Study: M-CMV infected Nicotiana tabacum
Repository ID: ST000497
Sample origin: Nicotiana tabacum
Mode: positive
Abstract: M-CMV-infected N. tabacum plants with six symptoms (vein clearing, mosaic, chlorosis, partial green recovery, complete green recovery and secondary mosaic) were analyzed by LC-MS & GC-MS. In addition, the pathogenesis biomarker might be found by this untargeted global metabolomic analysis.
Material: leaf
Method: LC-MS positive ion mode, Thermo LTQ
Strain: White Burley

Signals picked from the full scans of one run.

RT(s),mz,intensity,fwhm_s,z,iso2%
344,896.1,1.6e4,5,-,-
344,929.7,1.2e4,7,-,-
344,320.3,1.1e4,10,-,-
345,975.6,3.7e4,4,1,-
345,615.5,3.0e4,5,-,-
345,785.7,2.7e4,2,-,-
345,448.1,2.1e4,5,-,-
345,197.2,1.4e4,9,-,-
345,925.9,1.3e4,6,-,-
345,949.0,4.6e4,3,1,-
345,633.7,3.9e4,2,1,-
345,964.1,2.6e4,2,-,-
345,772.7,2.5e4,5,-,-
345,893.7,1.9e4,6,-,-
345,867.9,1.5e4,8,-,-
345,970.3,1.4e4,3,-,-
345,900.0,1.2e4,6,-,-
345,936.1,1.1e4,2,-,-
346,815.7,1.4e4,4,-,-
346,639.6,1.2e4,6,-,-
346,678.8,5.2e4,2,-,-
346,614.4,5.2e4,8,-,-
346,313.6,4.8e4,2,-,-
346,948.0,4.6e4,3,-,-
346,751.7,4.4e4,3,1,21
346,679.8,4.0e4,3,1,-
346,489.0,4.0e4,2,-,-
346,763.1,3.8e4,2,-,-
346,369.4,3.1e4,2,-,-
346,972.2,2.4e4,3,-,-
346,963.2,2.4e4,4,-,-
346,790.6,2.2e4,6,-,-
346,652.6,2.2e4,4,-,-
346,807.9,2.0e4,7,-,-
346,816.7,2.0e4,7,-,-
346,745.6,1.9e4,3,-,-
346,837.4,1.8e4,4,-,-
346,866.3,1.7e4,2,-,-
346,707.8,1.7e4,3,-,-
346,844.6,1.4e4,7,-,-
